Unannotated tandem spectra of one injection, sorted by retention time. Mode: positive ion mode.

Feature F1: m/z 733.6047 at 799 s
dominant at m/z 357.279,358.282,359.295.
intermediate at m/z 135.116,149.132,195.137,221.151,249.188,339.266,360.298.

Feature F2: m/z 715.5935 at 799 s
dominant at m/z 357.279,358.283,359.293.
intermediate at m/z 149.133,163.146,195.138,217.196,221.154,249.186,360.294.

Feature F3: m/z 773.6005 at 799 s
dominant at m/z 184.075,357.277,359.292,415.280.
intermediate at m/z 215.181,358.284,361.301,416.283,433.296,606.431.

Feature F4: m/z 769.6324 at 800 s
dominant at m/z 184.073,357.278,359.294.
intermediate at m/z 189.163,191.142,339.270,358.285,360.297,415.281,715.572.

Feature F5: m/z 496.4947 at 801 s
dominant at m/z 236.237.
intermediate at m/z 224.240,237.240,254.250,264.269.
minor at m/z 95.088,177.085,223.106,225.237,235.125.

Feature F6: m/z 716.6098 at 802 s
dominant at m/z 323.273,341.285,357.278,416.316,417.318.
intermediate at m/z 135.117,149.132,324.275,342.289,359.294.

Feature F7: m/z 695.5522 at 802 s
dominant at m/z 321.239.
intermediate at m/z 119.084,322.243.
minor at m/z 175.134,190.897,263.245,264.263,323.260,397.267,415.296.

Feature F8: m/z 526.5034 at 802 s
dominant at m/z 236.237.
intermediate at m/z 224.236,237.240,254.249.
minor at m/z 179.184,225.238,236.170,237.207,255.251,490.459.

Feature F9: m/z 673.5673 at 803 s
dominant at m/z 299.258,357.280,358.283.
intermediate at m/z 141.125,215.178,247.168,253.252,261.186,263.238,281.246.

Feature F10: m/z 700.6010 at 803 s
dominant at m/z 264.269.
intermediate at m/z 252.265,265.273,282.279,283.283,502.502,520.508,697.532.
minor at m/z 682.554,698.533.

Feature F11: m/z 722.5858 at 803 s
dominant at m/z 109.102,148.998,181.177,215.177,539.535,596.462,597.490.

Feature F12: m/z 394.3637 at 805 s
dominant at m/z 134.095,322.253,323.256.
intermediate at m/z 200.157.

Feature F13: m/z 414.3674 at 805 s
dominant at m/z 151.075,191.105.
intermediate at m/z 107.090,119.085,150.065,152.080,175.150,177.089,192.107,205.121.

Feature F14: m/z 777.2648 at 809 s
dominant at m/z 223.064,299.060,355.068,356.072,359.029,429.091.
intermediate at m/z 285.009,300.066,357.071,371.104.

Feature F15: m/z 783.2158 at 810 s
dominant at m/z 184.073,781.187.
intermediate at m/z 185.078,359.063.
minor at m/z 224.061,301.055,355.071,357.070,358.073,361.024.

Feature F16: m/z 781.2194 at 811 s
dominant at m/z 184.073,223.064,299.062,300.063,301.061,355.072,356.071,357.068,358.070,361.026.

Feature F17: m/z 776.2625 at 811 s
dominant at m/z 223.065,285.012,299.062,355.070,356.070,359.029.
intermediate at m/z 357.070,360.030,371.102,429.092.

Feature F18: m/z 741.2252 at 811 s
dominant at m/z 167.055,239.095,299.062,359.028.
intermediate at m/z 225.043,285.009,300.062,344.975,360.029,415.037.

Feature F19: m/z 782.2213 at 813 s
dominant at m/z 184.072.
intermediate at m/z 299.070,355.062,356.074,357.065,358.070,373.098.
minor at m/z 146.982,300.067,486.273.

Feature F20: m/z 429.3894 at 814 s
dominant at m/z 163.110,165.091,177.091.
intermediate at m/z 149.093,166.096,175.107,191.107,205.120,219.138,233.158.

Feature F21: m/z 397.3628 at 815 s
dominant at m/z 97.064,109.064.
intermediate at m/z 109.099,110.066,123.080,147.114,149.132,159.115,161.133,177.129.

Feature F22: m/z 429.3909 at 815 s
dominant at m/z 165.091,191.106,205.122.
intermediate at m/z 149.096,163.112,166.095,175.111,177.091,201.128,219.137.

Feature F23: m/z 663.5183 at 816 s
dominant at m/z 421.260,494.488,576.462,661.492.
intermediate at m/z 128.030,439.196,449.228,492.471,577.479,646.492.

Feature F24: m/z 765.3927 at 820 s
dominant at m/z 184.073,466.298,597.453,598.450.
intermediate at m/z 126.019,149.135,185.075,323.273,341.287,467.308.

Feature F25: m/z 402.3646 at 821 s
dominant at m/z 137.059,138.066,177.091.
intermediate at m/z 136.052,150.067,163.074,178.093,191.108.
minor at m/z 108.056,149.094.

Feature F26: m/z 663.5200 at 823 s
dominant at m/z 334.234,421.269,576.459,577.456,645.481.
intermediate at m/z 128.031,335.233,422.273,552.335,558.459.

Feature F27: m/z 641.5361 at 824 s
dominant at m/z 145.061,237.221,266.246,294.243.
intermediate at m/z 106.049,163.071,238.225,312.254,381.273,399.284.

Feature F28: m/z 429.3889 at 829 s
dominant at m/z 165.091,167.068,205.124.
intermediate at m/z 149.095,151.078,163.109,166.094,175.111,177.090,191.106.

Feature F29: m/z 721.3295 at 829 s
dominant at m/z 553.383,554.391.
intermediate at m/z 148.996,553.329,555.388,575.500,597.464.
minor at m/z 307.230,475.341,718.502.

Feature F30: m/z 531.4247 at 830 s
dominant at m/z 164.084,165.090,265.108,430.383.
intermediate at m/z 147.075,149.096,166.096,256.266,260.237,431.393.

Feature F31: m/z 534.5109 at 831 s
dominant at m/z 260.237,282.279.
intermediate at m/z 123.113,134.098,165.092,243.211,248.241,256.264,261.238,278.247.

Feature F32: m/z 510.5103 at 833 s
dominant at m/z 250.253,264.270.
intermediate at m/z 236.239,238.251,252.272,256.268,264.234,265.273,268.259,283.264.

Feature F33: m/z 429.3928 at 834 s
dominant at m/z 165.091.
intermediate at m/z 149.096,163.110,164.083,166.095,175.112,177.092,191.107,205.125,219.139.

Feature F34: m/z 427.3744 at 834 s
dominant at m/z 165.091.
intermediate at m/z 135.082,137.094,149.097,166.091,177.092,191.105,205.121.
minor at m/z 163.108,203.105.

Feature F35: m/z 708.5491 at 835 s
dominant at m/z 134.981,309.261,355.260,575.497,576.511,595.473,597.481,598.483.
intermediate at m/z 109.100,121.102.

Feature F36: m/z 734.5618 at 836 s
dominant at m/z 107.079,115.076,207.173,224.172,452.289,454.294,599.530,621.484,731.473,732.470.

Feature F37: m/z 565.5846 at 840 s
dominant at m/z 282.280,310.313.
intermediate at m/z 95.088,281.293,283.281,299.308,309.328,311.314,327.333,328.332.

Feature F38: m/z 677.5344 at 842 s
dominant at m/z 348.253,435.285,436.289,590.474.
intermediate at m/z 128.030,177.110,349.255,572.455,591.473,659.490.

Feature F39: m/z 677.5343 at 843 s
dominant at m/z 435.283,590.472,659.496.
intermediate at m/z 128.032,348.248,436.285,572.469,591.475,592.482,660.497.

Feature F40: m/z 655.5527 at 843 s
dominant at m/z 145.061,233.226,251.237,280.264,308.259,395.290,413.303.
intermediate at m/z 163.070,281.266,326.271.

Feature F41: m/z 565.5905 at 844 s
dominant at m/z 282.279,310.311.
intermediate at m/z 281.293,283.283,299.305,309.327,311.314,327.338.
minor at m/z 300.310,328.338.

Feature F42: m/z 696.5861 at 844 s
dominant at m/z 201.163,321.259,339.270,414.302,415.307.
intermediate at m/z 158.080,215.179,318.206,322.257,669.476.

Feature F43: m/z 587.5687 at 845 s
dominant at m/z 558.024.
intermediate at m/z 179.067,247.934,290.916,329.954,393.987,475.987,559.038,586.051.

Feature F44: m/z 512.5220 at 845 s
dominant at m/z 242.248,252.268,270.279,494.492,495.497.
intermediate at m/z 240.269,243.251,253.274,271.283,476.484.

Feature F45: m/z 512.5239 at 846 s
dominant at m/z 242.246,252.269,270.281,494.492,495.496.
intermediate at m/z 95.085,240.269,271.282,288.289,476.483.

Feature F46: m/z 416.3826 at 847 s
dominant at m/z 151.075,191.106.
intermediate at m/z 119.084,150.068,152.082,177.092.
minor at m/z 135.080,164.081,192.108,205.119.

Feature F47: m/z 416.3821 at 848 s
dominant at m/z 151.075,191.106.
intermediate at m/z 150.067,152.079,177.091.
minor at m/z 122.073,123.079,164.083,192.109,205.124.

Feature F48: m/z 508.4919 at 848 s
dominant at m/z 236.238.
intermediate at m/z 224.238,225.238,237.239,254.252,270.281.
minor at m/z 95.087,109.104,137.131,242.239.

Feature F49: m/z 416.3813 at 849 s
dominant at m/z 151.075,191.106.
intermediate at m/z 150.067,152.080,177.090.
minor at m/z 122.072,123.078,164.084,192.111,205.122.

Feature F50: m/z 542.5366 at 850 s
dominant at m/z 252.268,270.280,524.504,525.502.
intermediate at m/z 240.266,253.270,256.263,271.282,272.259,506.493.

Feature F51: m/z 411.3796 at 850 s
dominant at m/z 97.063,109.065,109.099.
intermediate at m/z 107.083,145.100,151.075,177.126,187.147,189.164,295.243.

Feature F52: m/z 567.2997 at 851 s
dominant at m/z 282.280,310.310.
intermediate at m/z 236.236,281.297,283.283,299.304,309.327,311.314,327.339,438.345.

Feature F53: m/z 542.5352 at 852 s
dominant at m/z 252.269,270.279,272.259,524.503,525.507.
intermediate at m/z 95.085,240.268,253.271,271.281,506.497.

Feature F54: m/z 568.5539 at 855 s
dominant at m/z 264.268,265.271,282.279,283.283,310.312,311.316.
intermediate at m/z 252.269,284.296,299.308,309.329.

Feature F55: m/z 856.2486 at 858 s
dominant at m/z 223.063,299.060,300.062,301.060,355.072,356.071,357.069,358.069,359.030,361.025.

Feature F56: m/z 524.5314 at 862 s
dominant at m/z 264.269.
intermediate at m/z 252.269,265.270,282.278.
minor at m/z 253.276,266.245,266.271,283.284,351.171,506.499.

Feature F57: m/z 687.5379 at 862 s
dominant at m/z 245.166,669.495,670.509.
intermediate at m/z 95.087,147.117,211.146,257.163,414.298,575.503,576.513.

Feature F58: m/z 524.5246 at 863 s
dominant at m/z 264.269.
intermediate at m/z 252.268,265.272,282.280.
minor at m/z 236.239,253.269,266.274,283.282.

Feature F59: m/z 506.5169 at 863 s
dominant at m/z 264.269,265.270.
intermediate at m/z 252.267,282.282.
minor at m/z 96.080,149.105,228.067,242.248,266.273,283.281.

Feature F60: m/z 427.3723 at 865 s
dominant at m/z 165.093,203.106.
intermediate at m/z 163.109,171.110,177.091,191.103,202.106,204.113,205.125,231.136.

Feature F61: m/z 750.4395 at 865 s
dominant at m/z 709.378,710.391,711.381.
intermediate at m/z 148.998,621.428,621.472,693.358,711.321,712.380.
minor at m/z 576.511.

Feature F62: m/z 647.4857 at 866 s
dominant at m/z 147.116,189.161,291.113,347.181,405.269,441.290,645.494.
intermediate at m/z 122.100,161.124,236.245.

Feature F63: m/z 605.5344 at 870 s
dominant at m/z 323.258,324.258.
intermediate at m/z 603.441.

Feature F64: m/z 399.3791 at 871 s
dominant at m/z 97.063,109.064.
intermediate at m/z 107.083,110.066,123.081,147.118,159.115,161.130,163.109,381.353.

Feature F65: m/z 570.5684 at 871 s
dominant at m/z 266.286,284.294,534.522,552.532,553.538.
intermediate at m/z 254.284,267.290,268.267,326.314,535.525.

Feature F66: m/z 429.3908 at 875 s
dominant at m/z 165.091.
intermediate at m/z 137.095,149.094,163.111,164.082,166.094,177.091,191.105,205.122,219.139.

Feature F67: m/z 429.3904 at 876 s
dominant at m/z 165.091.
intermediate at m/z 137.095,149.095,163.112,164.083,166.094,177.091,191.107,205.122,219.138.

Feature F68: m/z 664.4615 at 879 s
dominant at m/z 120.044,138.054,189.164,213.163,405.353,527.388.
intermediate at m/z 201.163,203.180,215.179,267.208.

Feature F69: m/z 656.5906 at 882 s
dominant at m/z 282.280,283.281.
intermediate at m/z 147.115,209.123,254.278,264.263,280.269,639.511,639.555,654.558.

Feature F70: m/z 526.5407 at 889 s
dominant at m/z 242.248,266.282,270.277,284.295,285.301,508.506.
intermediate at m/z 243.252,254.283,267.291,509.513.

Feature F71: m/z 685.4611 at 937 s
dominant at m/z 311.145.

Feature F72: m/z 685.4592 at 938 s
dominant at m/z 685.436.
minor at m/z 685.294.

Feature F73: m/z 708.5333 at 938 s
dominant at m/z 495.263,551.332,552.336,607.393,608.400,663.463.
intermediate at m/z 134.980,496.268,597.469,664.452.

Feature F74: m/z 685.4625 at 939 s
dominant at m/z 620.425.

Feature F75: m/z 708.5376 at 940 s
dominant at m/z 495.267,496.269,551.328,552.334,607.390,608.397,663.452.
intermediate at m/z 439.203,609.402,664.458.

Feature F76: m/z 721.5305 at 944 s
dominant at m/z 419.250,675.490,676.497.
intermediate at m/z 148.992,420.258,551.327,575.493,597.498,677.501.
minor at m/z 607.381.

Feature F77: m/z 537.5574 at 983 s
dominant at m/z 281.297,282.278.
intermediate at m/z 237.111,256.265,283.284,284.292,299.312,311.294.
minor at m/z 309.136,363.787.

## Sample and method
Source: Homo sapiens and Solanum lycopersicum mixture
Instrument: maXis
Serum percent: 0
Extract: 70/30 methanol/water, SPE Oasis HLB
Material: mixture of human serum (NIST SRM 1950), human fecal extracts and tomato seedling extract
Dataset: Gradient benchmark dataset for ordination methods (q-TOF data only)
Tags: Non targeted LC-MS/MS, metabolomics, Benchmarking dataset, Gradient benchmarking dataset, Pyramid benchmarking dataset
